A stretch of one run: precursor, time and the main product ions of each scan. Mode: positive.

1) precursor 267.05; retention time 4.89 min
| MZ | Relative intensity |
| ---: | ---: |
| 105.0339 | 12 |
| 109.1014 | 3 |
| 119.0856 | 3 |
| 123.0806 | 3 |
| 133.1010 | 3 |
| 149.0595 | 7 |
| 179.0013 | 21 |
| 197.0119 | 100 |
| 214.9850 | 4 |
| 215.0224 | 34 |
| 221.1898 | 5 |
| 225.1846 | 14 |
| 249.1842 | 8 |
| 267.0535 | 13 |

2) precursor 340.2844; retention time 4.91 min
| MZ | Relative intensity |
| ---: | ---: |
| 102.0553 | 14 |
| 107.0858 | 3 |
| 109.0651 | 11 |
| 109.1014 | 4 |
| 121.1011 | 3 |
| 123.0806 | 3 |
| 133.1012 | 3 |
| 147.1164 | 3 |
| 245.2261 | 4 |
| 262.2526 | 36 |
| 263.2366 | 39 |
| 280.2631 | 100 |
| 298.2731 | 3 |
| 322.2739 | 3 |

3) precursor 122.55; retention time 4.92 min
| MZ | Relative intensity |
| ---: | ---: |
| 100.0246 | 97 |
| 105.0340 | 100 |
| 116.9661 | 22 |

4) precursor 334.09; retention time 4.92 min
| MZ | Relative intensity |
| ---: | ---: |
| 105.0338 | 56 |
| 106.0371 | 7 |
| 107.0401 | 2 |
| 145.0860 | 4 |
| 149.0596 | 100 |
| 150.0629 | 50 |
| 151.0650 | 34 |
| 179.0012 | 3 |
| 197.0119 | 14 |
| 215.0221 | 5 |
| 247.1213 | 1 |
| 267.0533 | 10 |
| 285.0646 | 2 |
| 327.0535 | 2 |

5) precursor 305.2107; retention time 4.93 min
| MZ | Relative intensity |
| ---: | ---: |
| 115.0545 | 2 |
| 117.0701 | 5 |
| 137.0597 | 27 |
| 145.0647 | 40 |
| 162.0674 | 9 |
| 163.0751 | 2 |
| 175.0754 | 3 |
| 177.0909 | 100 |
| 179.0700 | 1 |
| 189.0912 | 2 |
| 203.1071 | 1 |
| 287.1999 | 2 |

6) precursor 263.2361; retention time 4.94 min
| MZ | Relative intensity |
| ---: | ---: |
| 105.0701 | 17 |
| 109.1014 | 53 |
| 119.0856 | 24 |
| 121.1013 | 31 |
| 123.1169 | 31 |
| 133.1012 | 36 |
| 135.1168 | 25 |
| 147.1167 | 29 |
| 149.1324 | 24 |
| 161.1324 | 29 |
| 163.1479 | 21 |
| 175.1480 | 22 |
| 245.2260 | 100 |
| 263.2365 | 96 |

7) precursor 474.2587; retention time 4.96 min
| MZ | Relative intensity |
| ---: | ---: |
| 120.9662 | 12 |
| 121.1015 | 1 |
| 145.9976 | 2 |
| 164.0081 | 2 |
| 176.9921 | 3 |
| 195.0027 | 9 |
| 285.2421 | 3 |
| 311.2575 | 35 |
| 333.2390 | 3 |
| 351.2509 | 6 |
| 413.2059 | 25 |
| 431.2164 | 100 |
| 474.2588 | 1 |

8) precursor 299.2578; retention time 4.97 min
| MZ | Relative intensity |
| ---: | ---: |
| 107.0858 | 44 |
| 109.1014 | 100 |
| 111.1171 | 63 |
| 119.0858 | 39 |
| 121.1012 | 41 |
| 123.1169 | 69 |
| 133.1012 | 50 |
| 135.1167 | 37 |
| 137.1323 | 39 |
| 141.1274 | 66 |
| 147.1168 | 49 |
| 155.1429 | 74 |
| 161.1323 | 49 |
| 245.2259 | 66 |

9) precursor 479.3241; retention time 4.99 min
| MZ | Relative intensity |
| ---: | ---: |
| 107.0860 | 3 |
| 109.1014 | 3 |
| 111.1170 | 4 |
| 121.1013 | 5 |
| 123.1166 | 2 |
| 135.1167 | 5 |
| 145.0492 | 3 |
| 195.0029 | 8 |
| 247.2417 | 2 |
| 264.2682 | 58 |
| 278.2827 | 3 |
| 285.2421 | 4 |
| 320.2944 | 100 |
| 338.3050 | 18 |

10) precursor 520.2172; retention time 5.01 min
| MZ | Relative intensity |
| ---: | ---: |
| 105.0338 | 11 |
| 149.0596 | 100 |
| 193.0858 | 11 |
| 337.1276 | 3 |

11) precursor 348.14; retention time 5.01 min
| MZ | Relative intensity |
| ---: | ---: |
| 105.0337 | 20 |
| 121.0285 | 25 |
| 149.0596 | 100 |
| 165.0545 | 93 |
| 174.9386 | 2 |
| 192.9491 | 2 |
| 225.0541 | 1 |
| 307.1352 | 1 |

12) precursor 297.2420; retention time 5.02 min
| MZ | Relative intensity |
| ---: | ---: |
| 107.0858 | 39 |
| 109.1014 | 76 |
| 121.1013 | 100 |
| 123.1170 | 56 |
| 127.1118 | 39 |
| 135.1168 | 81 |
| 137.1324 | 22 |
| 141.1272 | 44 |
| 149.1323 | 26 |
| 153.1274 | 23 |
| 233.2263 | 31 |
| 243.2103 | 28 |
| 261.2209 | 48 |
| 279.2317 | 63 |

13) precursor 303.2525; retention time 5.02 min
| MZ | Relative intensity |
| ---: | ---: |
| 103.0757 | 10 |
| 109.1015 | 96 |
| 111.1171 | 33 |
| 123.0441 | 10 |
| 123.1169 | 46 |
| 137.1324 | 22 |
| 149.0598 | 16 |
| 151.1483 | 5 |
| 163.0748 | 10 |
| 177.0909 | 3 |
| 193.1948 | 7 |
| 211.2055 | 34 |
| 229.2159 | 29 |
| 285.2419 | 100 |

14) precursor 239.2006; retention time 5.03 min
| MZ | Relative intensity |
| ---: | ---: |
| 105.0338 | 27 |
| 107.0857 | 20 |
| 109.1014 | 96 |
| 111.1171 | 23 |
| 119.0856 | 26 |
| 121.1012 | 32 |
| 123.1168 | 52 |
| 133.1012 | 44 |
| 137.0961 | 24 |
| 137.1325 | 30 |
| 147.1167 | 43 |
| 193.1946 | 21 |
| 203.1793 | 100 |
| 221.1896 | 45 |

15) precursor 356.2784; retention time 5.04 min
| MZ | Relative intensity |
| ---: | ---: |
| 109.1014 | 12 |
| 128.1434 | 100 |
| 140.1068 | 25 |
| 142.1590 | 28 |
| 158.1173 | 14 |
| 170.1538 | 24 |
| 183.1377 | 17 |
| 251.2364 | 14 |
| 261.2210 | 28 |
| 278.2474 | 22 |
| 279.2317 | 17 |
| 296.2580 | 97 |
| 338.2684 | 20 |
| 356.2790 | 32 |

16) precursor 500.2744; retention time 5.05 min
| MZ | Relative intensity |
| ---: | ---: |
| 107.0858 | 2 |
| 109.1013 | 4 |
| 120.9662 | 65 |
| 121.1016 | 2 |
| 133.0857 | 2 |
| 145.9975 | 3 |
| 164.0081 | 44 |
| 195.0030 | 4 |
| 263.2351 | 2 |
| 275.0888 | 5 |
| 337.2731 | 100 |
| 359.2550 | 19 |
| 457.2324 | 23 |
| 457.2916 | 2 |

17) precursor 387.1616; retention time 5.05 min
| MZ | Relative intensity |
| ---: | ---: |
| 102.0554 | 1 |
| 109.0285 | 3 |
| 109.1014 | 5 |
| 136.9210 | 11 |
| 149.0603 | 1 |
| 154.9319 | 28 |
| 172.9426 | 75 |
| 190.9531 | 53 |
| 208.9641 | 1 |
| 305.1084 | 2 |
| 323.1196 | 26 |
| 341.1300 | 100 |
| 359.1405 | 12 |
| 369.2197 | 4 |

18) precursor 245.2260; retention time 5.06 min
| MZ | Relative intensity |
| ---: | ---: |
| 105.0703 | 18 |
| 107.0858 | 15 |
| 109.1015 | 11 |
| 119.0858 | 28 |
| 121.1012 | 17 |
| 133.1012 | 39 |
| 135.1168 | 17 |
| 147.1167 | 32 |
| 149.1325 | 17 |
| 161.1324 | 34 |
| 163.1478 | 17 |
| 175.1481 | 24 |
| 189.1634 | 14 |
| 245.2261 | 100 |

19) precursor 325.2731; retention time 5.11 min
| MZ | Relative intensity |
| ---: | ---: |
| 107.0857 | 34 |
| 109.1015 | 43 |
| 111.0809 | 11 |
| 111.1170 | 21 |
| 121.1013 | 72 |
| 123.1171 | 17 |
| 125.0961 | 12 |
| 135.1168 | 57 |
| 149.1323 | 29 |
| 153.1271 | 12 |
| 163.1478 | 12 |
| 233.2261 | 12 |
| 251.2367 | 9 |
| 325.2732 | 100 |

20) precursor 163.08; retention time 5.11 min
| MZ | Relative intensity |
| ---: | ---: |
| 105.0338 | 30 |
| 107.0856 | 2 |
| 109.0650 | 3 |
| 116.9664 | 23 |
| 117.0700 | 1 |
| 119.0493 | 100 |
| 139.9820 | 93 |
| 145.0643 | 3 |

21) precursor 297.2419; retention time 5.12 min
| MZ | Relative intensity |
| ---: | ---: |
| 107.0858 | 52 |
| 109.1014 | 77 |
| 121.1013 | 100 |
| 123.1169 | 53 |
| 135.1167 | 78 |
| 137.1323 | 31 |
| 141.1273 | 42 |
| 149.1323 | 50 |
| 155.1430 | 25 |
| 183.1378 | 28 |
| 233.2262 | 34 |
| 243.2104 | 38 |
| 261.2209 | 63 |
| 279.2313 | 63 |

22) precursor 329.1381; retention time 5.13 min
| MZ | Relative intensity |
| ---: | ---: |
| 105.0337 | 13 |
| 109.0648 | 1 |
| 119.0492 | 34 |
| 149.0595 | 72 |
| 163.0751 | 100 |

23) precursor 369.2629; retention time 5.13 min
| MZ | Relative intensity |
| ---: | ---: |
| 105.0701 | 12 |
| 107.0858 | 23 |
| 109.1013 | 12 |
| 119.0857 | 12 |
| 121.1012 | 28 |
| 133.1011 | 14 |
| 135.1167 | 39 |
| 147.1166 | 12 |
| 149.1324 | 16 |
| 151.1117 | 17 |
| 161.1323 | 21 |
| 179.1428 | 100 |
| 277.2158 | 28 |
| 369.2603 | 8 |

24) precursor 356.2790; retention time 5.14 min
| MZ | Relative intensity |
| ---: | ---: |
| 109.1015 | 10 |
| 128.1434 | 24 |
| 135.1168 | 10 |
| 142.1589 | 100 |
| 154.1224 | 10 |
| 172.1330 | 10 |
| 184.1694 | 24 |
| 261.2207 | 27 |
| 278.2468 | 21 |
| 293.2103 | 11 |
| 296.2577 | 89 |
| 320.2576 | 10 |
| 338.2680 | 19 |
| 356.2789 | 38 |

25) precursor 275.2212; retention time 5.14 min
| MZ | Relative intensity |
| ---: | ---: |
| 103.0757 | 10 |
| 109.1014 | 100 |
| 117.0911 | 3 |
| 123.1169 | 23 |
| 165.1634 | 10 |
| 183.1742 | 47 |
| 201.1846 | 24 |
| 219.1950 | 2 |
| 257.2107 | 77 |

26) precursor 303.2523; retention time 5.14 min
| MZ | Relative intensity |
| ---: | ---: |
| 103.0756 | 8 |
| 109.1014 | 95 |
| 111.1170 | 25 |
| 117.0911 | 3 |
| 123.1169 | 44 |
| 137.1325 | 22 |
| 149.0593 | 2 |
| 151.1477 | 2 |
| 159.1373 | 2 |
| 163.0758 | 2 |
| 193.1951 | 3 |
| 211.2054 | 26 |
| 229.2161 | 29 |
| 285.2421 | 100 |

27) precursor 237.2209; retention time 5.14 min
| MZ | Relative intensity |
| ---: | ---: |
| 107.0858 | 41 |
| 109.0650 | 34 |
| 109.1014 | 59 |
| 111.1169 | 21 |
| 121.1012 | 75 |
| 123.1169 | 36 |
| 135.1167 | 77 |
| 137.1324 | 29 |
| 149.1324 | 60 |
| 163.1480 | 35 |
| 177.1637 | 27 |
| 219.1774 | 14 |
| 219.2104 | 91 |
| 237.2207 | 100 |

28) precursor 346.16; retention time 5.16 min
| MZ | Relative intensity |
| ---: | ---: |
| 105.0337 | 7 |
| 119.0492 | 25 |
| 149.0596 | 70 |
| 163.0751 | 100 |
| 250.2526 | 2 |
| 268.2629 | 2 |
| 292.2989 | 1 |
| 298.3103 | 1 |
| 310.3098 | 6 |
| 328.3202 | 3 |

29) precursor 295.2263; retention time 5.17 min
| MZ | Relative intensity |
| ---: | ---: |
| 105.0701 | 14 |
| 107.0857 | 13 |
| 109.1014 | 17 |
| 119.0855 | 11 |
| 127.1117 | 26 |
| 133.1011 | 20 |
| 147.1167 | 15 |
| 151.1116 | 14 |
| 165.1272 | 17 |
| 179.1428 | 100 |
| 231.2099 | 10 |
| 249.2208 | 14 |
| 277.2158 | 50 |
| 295.2261 | 77 |

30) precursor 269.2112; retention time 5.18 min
| MZ | Relative intensity |
| ---: | ---: |
| 107.0858 | 15 |
| 109.1014 | 15 |
| 113.0963 | 14 |
| 121.1012 | 24 |
| 123.1170 | 11 |
| 125.0961 | 45 |
| 135.1166 | 17 |
| 141.1273 | 29 |
| 149.1323 | 9 |
| 155.1065 | 100 |
| 205.1950 | 12 |
| 223.2054 | 24 |
| 233.1896 | 9 |
| 251.2007 | 15 |

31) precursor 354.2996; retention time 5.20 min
| MZ | Relative intensity |
| ---: | ---: |
| 102.0553 | 13 |
| 107.0858 | 3 |
| 109.0650 | 13 |
| 109.1014 | 4 |
| 119.0859 | 3 |
| 121.1011 | 3 |
| 133.1012 | 3 |
| 259.2415 | 3 |
| 266.2839 | 3 |
| 276.2682 | 34 |
| 277.2521 | 40 |
| 294.2786 | 100 |
| 312.2882 | 4 |
| 336.2910 | 4 |

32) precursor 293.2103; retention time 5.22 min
| MZ | Relative intensity |
| ---: | ---: |
| 107.0858 | 20 |
| 109.1015 | 19 |
| 119.0857 | 19 |
| 125.0961 | 55 |
| 133.1011 | 21 |
| 137.0958 | 19 |
| 149.0961 | 33 |
| 151.1116 | 41 |
| 163.1116 | 22 |
| 177.1272 | 23 |
| 179.1428 | 47 |
| 247.2050 | 27 |
| 275.2001 | 50 |
| 293.2104 | 100 |

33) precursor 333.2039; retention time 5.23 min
| MZ | Relative intensity |
| ---: | ---: |
| 105.0336 | 5 |
| 106.0371 | 2 |
| 107.0857 | 2 |
| 109.1014 | 1 |
| 119.0858 | 1 |
| 123.1167 | 1 |
| 125.0962 | 1 |
| 133.1012 | 1 |
| 141.0904 | 1 |
| 149.0596 | 34 |
| 150.0629 | 31 |
| 195.0990 | 1 |
| 280.2346 | 1 |
| 333.2030 | 100 |

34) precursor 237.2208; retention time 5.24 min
| MZ | Relative intensity |
| ---: | ---: |
| 107.0858 | 47 |
| 109.1014 | 57 |
| 111.0810 | 15 |
| 111.1172 | 17 |
| 121.1012 | 78 |
| 123.1171 | 32 |
| 125.0597 | 14 |
| 135.1167 | 81 |
| 137.1323 | 32 |
| 149.1322 | 60 |
| 163.1477 | 36 |
| 177.1635 | 17 |
| 219.2105 | 98 |
| 237.2206 | 100 |

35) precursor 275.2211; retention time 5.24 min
| MZ | Relative intensity |
| ---: | ---: |
| 103.0756 | 9 |
| 105.0700 | 14 |
| 109.1014 | 100 |
| 119.0857 | 6 |
| 123.0803 | 7 |
| 123.1169 | 23 |
| 133.1009 | 9 |
| 147.1169 | 7 |
| 149.0960 | 7 |
| 183.1741 | 48 |
| 201.1847 | 25 |
| 213.9558 | 13 |
| 226.9405 | 7 |
| 257.2109 | 69 |

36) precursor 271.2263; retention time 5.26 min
| MZ | Relative intensity |
| ---: | ---: |
| 107.0857 | 20 |
| 109.1014 | 100 |
| 111.1170 | 30 |
| 119.0856 | 16 |
| 121.1013 | 33 |
| 123.1169 | 46 |
| 133.1011 | 19 |
| 135.1167 | 52 |
| 137.1325 | 20 |
| 147.1167 | 19 |
| 161.1324 | 20 |
| 207.2106 | 24 |
| 217.1947 | 36 |
| 235.2052 | 20 |

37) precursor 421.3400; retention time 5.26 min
| MZ | Relative intensity |
| ---: | ---: |
| 126.0526 | 63 |
| 296.2943 | 24 |
| 318.2763 | 63 |
| 363.3341 | 100 |
| 421.3396 | 40 |

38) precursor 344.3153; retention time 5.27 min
| MZ | Relative intensity |
| ---: | ---: |
| 105.0338 | 6 |
| 106.0370 | 3 |
| 109.1014 | 10 |
| 111.1170 | 3 |
| 123.1169 | 4 |
| 163.0750 | 5 |
| 164.0786 | 5 |
| 240.2679 | 5 |
| 254.2837 | 20 |
| 266.2837 | 17 |
| 284.2944 | 100 |

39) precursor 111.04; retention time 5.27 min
| MZ | Relative intensity |
| ---: | ---: |
| 111.0444 | 40 |
| 111.0554 | 6 |
| 111.0807 | 100 |
| 111.0916 | 18 |

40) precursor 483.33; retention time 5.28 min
| MZ | Relative intensity |
| ---: | ---: |
| 109.0650 | 21 |
| 109.1013 | 4 |
| 121.1012 | 7 |
| 125.0961 | 5 |
| 135.1169 | 6 |
| 155.0102 | 14 |
| 311.2576 | 100 |
| 383.2938 | 6 |
| 401.3046 | 27 |
| 411.2881 | 7 |
| 419.3149 | 19 |
| 429.2993 | 39 |
| 437.3040 | 6 |
| 447.3081 | 18 |

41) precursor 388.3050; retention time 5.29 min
| MZ | Relative intensity |
| ---: | ---: |
| 102.0552 | 40 |
| 114.0552 | 27 |
| 118.0501 | 26 |
| 132.0655 | 10 |
| 291.0968 | 13 |
| 322.2729 | 9 |
| 323.2827 | 12 |
| 337.1814 | 7 |
| 340.2852 | 41 |
| 347.1591 | 11 |
| 353.2929 | 24 |
| 358.2945 | 9 |
| 370.2939 | 19 |
| 388.3048 | 100 |

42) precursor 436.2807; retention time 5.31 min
| MZ | Relative intensity |
| ---: | ---: |
| 105.0337 | 53 |
| 109.1013 | 10 |
| 155.0103 | 100 |
| 163.0758 | 38 |
| 197.0117 | 7 |
| 204.8833 | 6 |
| 209.0599 | 6 |
| 237.0767 | 8 |
| 239.2366 | 20 |
| 282.2783 | 59 |
| 293.1816 | 6 |
| 295.0872 | 8 |
| 311.1892 | 31 |
| 355.1859 | 6 |

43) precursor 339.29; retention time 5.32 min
| MZ | Relative intensity |
| ---: | ---: |
| 107.0858 | 28 |
| 109.1014 | 54 |
| 111.0806 | 10 |
| 111.1170 | 20 |
| 121.1013 | 53 |
| 123.1168 | 18 |
| 125.0961 | 9 |
| 135.1168 | 45 |
| 139.1116 | 12 |
| 149.1324 | 23 |
| 163.1480 | 11 |
| 247.2417 | 9 |
| 265.2518 | 11 |
| 339.2884 | 100 |

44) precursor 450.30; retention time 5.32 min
| MZ | Relative intensity |
| ---: | ---: |
| 109.1013 | 3 |
| 121.1014 | 1 |
| 135.1168 | 1 |
| 142.0267 | 2 |
| 155.0100 | 4 |
| 173.0207 | 1 |
| 210.9680 | 1 |
| 260.0278 | 2 |
| 278.2838 | 100 |
| 296.2942 | 49 |
| 376.2607 | 8 |
| 432.2864 | 10 |
| 450.2954 | 4 |

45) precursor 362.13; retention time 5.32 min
| MZ | Relative intensity |
| ---: | ---: |
| 105.0338 | 100 |
| 106.0370 | 9 |
| 107.0390 | 2 |
| 163.0751 | 51 |
| 164.0786 | 22 |
| 165.0808 | 13 |
| 179.0013 | 3 |
| 197.0119 | 16 |
| 215.0223 | 5 |
| 237.0430 | 2 |
| 341.0691 | 4 |
| 359.0795 | 2 |

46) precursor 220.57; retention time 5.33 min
| MZ | Relative intensity |
| ---: | ---: |
| 105.0338 | 100 |
| 106.0370 | 4 |
| 151.0690 | 2 |
| 160.9907 | 2 |
| 179.0012 | 17 |
| 186.1084 | 2 |
| 197.0119 | 76 |
| 198.0145 | 4 |
| 205.1586 | 3 |
| 215.0223 | 25 |

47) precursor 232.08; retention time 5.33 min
| MZ | Relative intensity |
| ---: | ---: |
| 105.0338 | 100 |
| 106.0371 | 2 |
| 160.9906 | 2 |
| 179.0013 | 12 |
| 197.0119 | 63 |
| 198.0152 | 2 |
| 215.0224 | 22 |

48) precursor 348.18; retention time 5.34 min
| MZ | Relative intensity |
| ---: | ---: |
| 105.0337 | 100 |
| 106.0368 | 4 |
| 163.0751 | 66 |
| 164.0789 | 2 |
| 179.0006 | 2 |
| 197.0121 | 12 |
| 209.0643 | 8 |
| 215.0222 | 2 |
| 217.0750 | 2 |
| 229.0746 | 4 |
| 237.0436 | 2 |
| 295.0843 | 14 |
| 313.0964 | 3 |
| 335.1889 | 12 |

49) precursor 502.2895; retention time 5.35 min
| MZ | Relative intensity |
| ---: | ---: |
| 109.1013 | 3 |
| 120.9661 | 62 |
| 121.1012 | 4 |
| 135.1167 | 4 |
| 145.9974 | 3 |
| 149.1324 | 2 |
| 164.0080 | 42 |
| 195.0023 | 3 |
| 247.2420 | 2 |
| 265.2519 | 3 |
| 339.2887 | 100 |
| 361.2704 | 8 |
| 441.2376 | 2 |
| 459.2473 | 20 |

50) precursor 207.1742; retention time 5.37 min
| MZ | Relative intensity |
| ---: | ---: |
| 105.0701 | 12 |
| 107.0858 | 100 |
| 109.0651 | 1 |
| 119.0857 | 2 |
| 133.1011 | 8 |
| 189.1637 | 6 |
| 207.1740 | 10 |

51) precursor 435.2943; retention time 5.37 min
| MZ | Relative intensity |
| ---: | ---: |
| 101.0963 | 9 |
| 107.0704 | 18 |
| 111.0442 | 16 |
| 113.0600 | 2 |
| 129.0544 | 2 |
| 145.1221 | 27 |
| 155.0700 | 100 |
| 157.0858 | 15 |
| 163.1326 | 41 |
| 173.0806 | 18 |
| 217.1068 | 13 |
| 255.1590 | 2 |
| 261.1326 | 8 |
| 317.1953 | 5 |

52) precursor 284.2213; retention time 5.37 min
| MZ | Relative intensity |
| ---: | ---: |
| 105.0701 | 9 |
| 107.0857 | 46 |
| 119.0856 | 2 |
| 133.1010 | 7 |
| 189.1635 | 18 |
| 207.1741 | 100 |
| 235.1687 | 7 |

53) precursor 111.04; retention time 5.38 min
| MZ | Relative intensity |
| ---: | ---: |
| 105.1687 | 100 |

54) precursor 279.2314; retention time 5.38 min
| MZ | Relative intensity |
| ---: | ---: |
| 107.0858 | 32 |
| 109.1014 | 100 |
| 121.1011 | 28 |
| 123.1170 | 61 |
| 131.0856 | 31 |
| 135.1166 | 21 |
| 137.1324 | 52 |
| 147.1167 | 18 |
| 149.1320 | 22 |
| 151.1473 | 20 |
| 159.1165 | 25 |
| 173.1322 | 41 |
| 187.1479 | 18 |
| 279.2314 | 34 |

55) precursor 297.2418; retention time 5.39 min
| MZ | Relative intensity |
| ---: | ---: |
| 107.0858 | 90 |
| 109.1014 | 78 |
| 121.1012 | 89 |
| 123.1169 | 51 |
| 125.0961 | 100 |
| 135.0806 | 28 |
| 135.1167 | 67 |
| 141.1274 | 32 |
| 149.1325 | 68 |
| 183.1376 | 91 |
| 189.1121 | 42 |
| 251.2369 | 75 |
| 261.2207 | 51 |
| 279.2316 | 87 |

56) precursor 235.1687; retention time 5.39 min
| MZ | Relative intensity |
| ---: | ---: |
| 105.0338 | 18 |
| 105.0701 | 17 |
| 107.0858 | 100 |
| 109.1014 | 4 |
| 119.0854 | 4 |
| 121.1011 | 5 |
| 133.1012 | 16 |
| 135.1166 | 4 |
| 147.1166 | 6 |
| 161.1325 | 3 |
| 179.1063 | 9 |
| 189.1635 | 8 |
| 217.1947 | 10 |
| 235.1689 | 30 |

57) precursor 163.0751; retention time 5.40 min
| MZ | Relative intensity |
| ---: | ---: |
| 105.0338 | 100 |
| 116.9662 | 2 |
| 139.9820 | 16 |
| 163.0751 | 41 |

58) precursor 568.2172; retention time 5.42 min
| MZ | Relative intensity |
| ---: | ---: |
| 105.0338 | 14 |
| 149.0596 | 100 |
| 163.0752 | 2 |
| 193.0858 | 14 |

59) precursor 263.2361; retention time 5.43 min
| MZ | Relative intensity |
| ---: | ---: |
| 107.0860 | 21 |
| 109.1014 | 56 |
| 119.0858 | 27 |
| 121.1013 | 33 |
| 123.1169 | 30 |
| 133.1012 | 37 |
| 135.1166 | 24 |
| 147.1167 | 27 |
| 149.1323 | 25 |
| 161.1324 | 38 |
| 163.1481 | 24 |
| 175.1477 | 23 |
| 245.2261 | 100 |
| 263.2361 | 90 |

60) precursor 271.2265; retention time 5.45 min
| MZ | Relative intensity |
| ---: | ---: |
| 109.1014 | 74 |
| 111.1170 | 16 |
| 113.0963 | 26 |
| 119.0858 | 19 |
| 121.1012 | 18 |
| 123.1170 | 27 |
| 127.1118 | 100 |
| 133.1011 | 22 |
| 135.1167 | 16 |
| 137.1321 | 14 |
| 147.1165 | 19 |
| 161.1323 | 16 |
| 217.1944 | 33 |
| 235.2053 | 14 |

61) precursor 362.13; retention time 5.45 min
| MZ | Relative intensity |
| ---: | ---: |
| 105.0338 | 100 |
| 106.0371 | 9 |
| 160.9904 | 2 |
| 163.0751 | 50 |
| 164.0786 | 18 |
| 165.0808 | 12 |
| 179.0012 | 10 |
| 197.0120 | 16 |
| 215.0222 | 3 |
| 237.0425 | 1 |
| 295.0844 | 3 |
| 319.0476 | 1 |
| 341.0692 | 5 |
| 359.0788 | 2 |

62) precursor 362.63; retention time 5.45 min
| MZ | Relative intensity |
| ---: | ---: |
| 105.0338 | 100 |
| 106.0371 | 13 |
| 107.0396 | 2 |
| 160.9900 | 2 |
| 163.0752 | 45 |
| 164.0787 | 18 |
| 165.0808 | 10 |
| 179.0012 | 10 |
| 197.0119 | 16 |
| 198.0152 | 1 |
| 215.0222 | 4 |
| 295.0857 | 2 |
| 341.0689 | 3 |
| 359.0798 | 2 |

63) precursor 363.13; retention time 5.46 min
| MZ | Relative intensity |
| ---: | ---: |
| 105.0337 | 100 |
| 106.0371 | 26 |
| 107.0395 | 2 |
| 163.0751 | 37 |
| 164.0786 | 19 |
| 165.0809 | 7 |
| 166.0835 | 4 |
| 179.0012 | 5 |
| 197.0119 | 20 |
| 198.0152 | 5 |
| 215.0222 | 5 |
| 295.0844 | 2 |
| 341.0687 | 2 |
| 342.0724 | 2 |

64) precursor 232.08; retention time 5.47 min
| MZ | Relative intensity |
| ---: | ---: |
| 105.0338 | 100 |
| 106.0371 | 3 |
| 160.9903 | 2 |
| 163.0751 | 4 |
| 179.0012 | 15 |
| 197.0119 | 64 |
| 198.0152 | 2 |
| 215.0223 | 21 |

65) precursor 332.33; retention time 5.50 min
| MZ | Relative intensity |
| ---: | ---: |
| 105.0339 | 8 |
| 106.0366 | 1 |
| 111.1173 | 1 |
| 121.1010 | 1 |
| 125.0956 | 1 |
| 128.9830 | 1 |
| 148.9886 | 1 |
| 149.0596 | 33 |
| 189.0201 | 1 |
| 210.9890 | 1 |
| 233.0085 | 2 |
| 240.2680 | 28 |
| 251.0199 | 4 |
| 332.3307 | 100 |

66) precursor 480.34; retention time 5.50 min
| MZ | Relative intensity |
| ---: | ---: |
| 104.1073 | 100 |
| 109.1014 | 4 |
| 111.1171 | 2 |
| 121.1012 | 3 |
| 124.9999 | 19 |
| 135.1165 | 3 |
| 155.0102 | 6 |
| 181.0258 | 25 |
| 184.0732 | 38 |
| 240.0991 | 21 |
| 265.2525 | 4 |
| 308.2942 | 36 |
| 339.2888 | 79 |
| 480.3445 | 40 |

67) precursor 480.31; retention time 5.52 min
| MZ | Relative intensity |
| ---: | ---: |
| 104.1073 | 100 |
| 109.1013 | 3 |
| 111.1173 | 1 |
| 121.1017 | 1 |
| 123.1172 | 2 |
| 124.9999 | 20 |
| 135.1165 | 2 |
| 155.0103 | 2 |
| 181.0258 | 24 |
| 184.0732 | 39 |
| 240.0992 | 22 |
| 265.2522 | 2 |
| 308.2943 | 67 |
| 339.2888 | 40 |

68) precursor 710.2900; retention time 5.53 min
| MZ | Relative intensity |
| ---: | ---: |
| 105.0337 | 5 |
| 163.0751 | 4 |
| 243.0983 | 4 |
| 244.1026 | 5 |
| 245.1049 | 2 |
| 365.1357 | 52 |
| 366.1390 | 99 |
| 367.1416 | 100 |
| 368.1444 | 50 |

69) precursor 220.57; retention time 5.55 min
| MZ | Relative intensity |
| ---: | ---: |
| 105.0338 | 100 |
| 106.0373 | 2 |
| 163.0752 | 21 |
| 175.0276 | 2 |
| 179.0013 | 8 |
| 197.0120 | 35 |
| 198.0148 | 1 |
| 205.1589 | 2 |
| 215.0225 | 12 |

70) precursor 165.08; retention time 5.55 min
| MZ | Relative intensity |
| ---: | ---: |
| 105.0339 | 80 |
| 105.0701 | 3 |
| 105.8658 | 1 |
| 106.0372 | 78 |
| 107.0398 | 84 |
| 109.1015 | 3 |
| 119.0856 | 3 |
| 121.1009 | 3 |
| 123.1171 | 2 |
| 137.0961 | 1 |
| 141.9785 | 10 |
| 147.1169 | 9 |
| 165.0808 | 100 |

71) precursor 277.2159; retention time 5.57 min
| MZ | Relative intensity |
| ---: | ---: |
| 105.0702 | 45 |
| 107.0858 | 81 |
| 109.1014 | 41 |
| 119.0855 | 43 |
| 121.1013 | 39 |
| 133.1011 | 69 |
| 135.1167 | 35 |
| 147.1167 | 43 |
| 149.1326 | 30 |
| 151.1116 | 98 |
| 161.1323 | 37 |
| 165.1273 | 36 |
| 179.1431 | 20 |
| 277.2156 | 100 |

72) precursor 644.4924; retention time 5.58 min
| MZ | Relative intensity |
| ---: | ---: |
| 111.1171 | 7 |
| 113.1328 | 3 |
| 117.0912 | 11 |
| 121.0651 | 2 |
| 131.0701 | 5 |
| 133.0859 | 100 |
| 175.0964 | 2 |
| 177.1121 | 23 |
| 221.1386 | 2 |
| 247.2048 | 2 |
| 447.3465 | 3 |

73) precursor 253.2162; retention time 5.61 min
| MZ | Relative intensity |
| ---: | ---: |
| 109.1014 | 100 |
| 111.1170 | 23 |
| 121.1014 | 26 |
| 123.1169 | 51 |
| 133.1012 | 24 |
| 135.1168 | 23 |
| 137.0962 | 15 |
| 137.1324 | 22 |
| 147.1168 | 19 |
| 151.1115 | 14 |
| 161.1326 | 17 |
| 207.2109 | 20 |
| 217.1949 | 53 |
| 235.2046 | 24 |

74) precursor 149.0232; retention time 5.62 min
| MZ | Relative intensity |
| ---: | ---: |
| 105.0338 | 8 |
| 111.0442 | 1 |
| 121.0285 | 15 |
| 121.0395 | 2 |
| 149.0232 | 100 |

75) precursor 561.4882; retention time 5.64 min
| MZ | Relative intensity |
| ---: | ---: |
| 109.1014 | 45 |
| 121.0649 | 49 |
| 123.1170 | 25 |
| 133.0859 | 100 |
| 177.1124 | 28 |
| 247.2052 | 29 |
| 293.2472 | 29 |
| 307.2628 | 36 |
| 321.2785 | 31 |
| 419.3881 | 29 |
| 433.4034 | 23 |
| 525.4669 | 25 |
| 543.4759 | 44 |
| 561.4886 | 95 |

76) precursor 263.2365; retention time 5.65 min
| MZ | Relative intensity |
| ---: | ---: |
| 107.0856 | 17 |
| 109.1015 | 60 |
| 119.0857 | 22 |
| 121.1013 | 36 |
| 123.1169 | 31 |
| 133.1011 | 32 |
| 135.1168 | 21 |
| 147.1166 | 29 |
| 149.1325 | 21 |
| 161.1323 | 29 |
| 163.1479 | 20 |
| 175.1481 | 21 |
| 245.2261 | 100 |
| 263.2367 | 100 |

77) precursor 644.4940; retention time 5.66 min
| MZ | Relative intensity |
| ---: | ---: |
| 111.1170 | 8 |
| 113.1327 | 3 |
| 117.0912 | 12 |
| 131.0705 | 5 |
| 133.0859 | 100 |
| 135.1012 | 1 |
| 169.1949 | 1 |
| 175.0961 | 2 |
| 177.1120 | 21 |
| 221.1382 | 2 |
| 447.3450 | 2 |

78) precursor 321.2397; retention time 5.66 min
| MZ | Relative intensity |
| ---: | ---: |
| 109.1017 | 2 |
| 119.0857 | 2 |
| 131.0854 | 1 |
| 135.1164 | 2 |
| 239.1313 | 7 |
| 257.1419 | 55 |
| 275.1525 | 100 |
| 293.1637 | 6 |
| 298.1382 | 6 |
| 303.2301 | 10 |
| 321.2397 | 50 |

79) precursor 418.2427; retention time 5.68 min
| MZ | Relative intensity |
| ---: | ---: |
| 123.0077 | 9 |
| 141.0181 | 41 |
| 159.0287 | 46 |
| 169.0129 | 65 |
| 187.0235 | 100 |
| 197.0080 | 3 |
| 197.0805 | 3 |
| 215.0184 | 32 |
| 215.0887 | 1 |
| 225.0755 | 8 |
| 243.0861 | 8 |
| 271.0807 | 6 |
| 271.1533 | 1 |
| 299.1487 | 2 |

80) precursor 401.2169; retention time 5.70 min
| MZ | Relative intensity |
| ---: | ---: |
| 113.0235 | 2 |
| 123.0078 | 24 |
| 141.0181 | 88 |
| 143.0342 | 1 |
| 151.0027 | 2 |
| 159.0287 | 72 |
| 163.0754 | 2 |
| 169.0130 | 94 |
| 187.0236 | 100 |
| 197.0080 | 3 |
| 197.0809 | 4 |
| 215.0185 | 14 |
| 225.0762 | 4 |
| 243.0855 | 3 |

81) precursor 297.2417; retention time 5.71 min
| MZ | Relative intensity |
| ---: | ---: |
| 107.0858 | 18 |
| 109.1014 | 100 |
| 121.1012 | 29 |
| 123.1169 | 45 |
| 125.0961 | 17 |
| 127.1119 | 16 |
| 133.1012 | 12 |
| 135.1168 | 26 |
| 137.1324 | 14 |
| 147.1166 | 15 |
| 169.1221 | 97 |
| 261.2205 | 13 |
| 279.2314 | 40 |
| 297.2400 | 16 |

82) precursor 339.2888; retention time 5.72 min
| MZ | Relative intensity |
| ---: | ---: |
| 107.0858 | 25 |
| 109.1014 | 49 |
| 111.0806 | 8 |
| 111.1171 | 19 |
| 121.1012 | 47 |
| 123.1169 | 18 |
| 125.0962 | 7 |
| 135.1167 | 45 |
| 139.1117 | 8 |
| 149.1324 | 28 |
| 163.1481 | 10 |
| 247.2417 | 12 |
| 265.2520 | 14 |
| 339.2889 | 100 |

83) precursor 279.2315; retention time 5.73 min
| MZ | Relative intensity |
| ---: | ---: |
| 107.0858 | 13 |
| 109.1014 | 79 |
| 119.0857 | 9 |
| 121.1013 | 16 |
| 123.1169 | 36 |
| 127.1118 | 13 |
| 135.1167 | 18 |
| 137.1322 | 11 |
| 149.0232 | 18 |
| 149.1324 | 8 |
| 169.1222 | 100 |
| 173.1326 | 8 |
| 261.2207 | 8 |
| 279.2313 | 31 |

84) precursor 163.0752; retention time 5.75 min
| MZ | Relative intensity |
| ---: | ---: |
| 105.0338 | 100 |
| 116.9664 | 3 |
| 139.9820 | 15 |
| 145.0648 | 1 |
| 163.0751 | 39 |

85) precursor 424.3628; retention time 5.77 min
| MZ | Relative intensity |
| ---: | ---: |
| 111.1170 | 4 |
| 113.1326 | 3 |
| 117.0912 | 2 |
| 133.0858 | 100 |
| 151.0962 | 7 |
| 169.1948 | 2 |
| 177.1121 | 15 |
| 195.1228 | 7 |
| 239.1485 | 23 |
| 401.1653 | 2 |
| 407.3357 | 3 |

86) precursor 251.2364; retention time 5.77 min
| MZ | Relative intensity |
| ---: | ---: |
| 107.0856 | 7 |
| 109.1014 | 38 |
| 111.1167 | 2 |
| 121.1012 | 17 |
| 123.1168 | 7 |
| 135.1169 | 11 |
| 141.1272 | 12 |
| 149.1324 | 3 |
| 151.1480 | 9 |
| 155.1426 | 2 |
| 169.1584 | 100 |
| 183.1743 | 3 |
| 233.2263 | 5 |
| 251.2365 | 42 |

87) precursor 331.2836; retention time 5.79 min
| MZ | Relative intensity |
| ---: | ---: |
| 107.0859 | 13 |
| 109.1014 | 100 |
| 111.1170 | 43 |
| 121.1015 | 13 |
| 123.1169 | 50 |
| 125.1326 | 15 |
| 137.1322 | 20 |
| 147.1167 | 13 |
| 151.0963 | 13 |
| 155.1427 | 14 |
| 239.2361 | 17 |
| 257.2470 | 15 |
| 271.2049 | 13 |
| 313.2732 | 74 |

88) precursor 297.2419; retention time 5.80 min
| MZ | Relative intensity |
| ---: | ---: |
| 107.0857 | 21 |
| 109.1014 | 23 |
| 121.1013 | 25 |
| 123.1169 | 10 |
| 135.1167 | 34 |
| 149.1325 | 8 |
| 153.1272 | 65 |
| 169.1584 | 24 |
| 183.1377 | 100 |
| 233.2259 | 13 |
| 243.2102 | 7 |
| 251.2366 | 25 |
| 261.2206 | 12 |
| 279.2313 | 15 |

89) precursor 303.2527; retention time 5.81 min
| MZ | Relative intensity |
| ---: | ---: |
| 103.0758 | 8 |
| 109.1014 | 100 |
| 111.1170 | 28 |
| 121.1013 | 7 |
| 123.1169 | 48 |
| 131.0855 | 3 |
| 137.1323 | 18 |
| 139.1118 | 8 |
| 151.1482 | 5 |
| 193.1949 | 3 |
| 211.2053 | 28 |
| 229.2163 | 27 |
| 241.2156 | 7 |
| 285.2424 | 90 |

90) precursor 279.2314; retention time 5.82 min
| MZ | Relative intensity |
| ---: | ---: |
| 107.0858 | 50 |
| 109.1013 | 44 |
| 121.1012 | 53 |
| 123.1168 | 18 |
| 131.0851 | 15 |
| 135.1165 | 59 |
| 137.1324 | 14 |
| 149.0961 | 15 |
| 149.1321 | 17 |
| 153.1272 | 100 |
| 233.2260 | 12 |
| 243.2105 | 12 |
| 261.2206 | 21 |
| 279.2310 | 22 |

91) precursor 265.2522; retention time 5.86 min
| MZ | Relative intensity |
| ---: | ---: |
| 107.0857 | 26 |
| 109.1014 | 58 |
| 111.1169 | 29 |
| 121.1013 | 73 |
| 123.1169 | 31 |
| 135.1167 | 72 |
| 137.1326 | 15 |
| 149.1324 | 46 |
| 151.1477 | 14 |
| 163.1479 | 25 |
| 165.1641 | 14 |
| 177.1636 | 15 |
| 247.2415 | 77 |
| 265.2520 | 100 |

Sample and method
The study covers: Homo sapiens, Felis catus
MS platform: qExactive
Method: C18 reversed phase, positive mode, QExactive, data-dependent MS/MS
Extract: 70% methanol swab extract
Project: Fermentation Festival Samples GNPS
MassIVE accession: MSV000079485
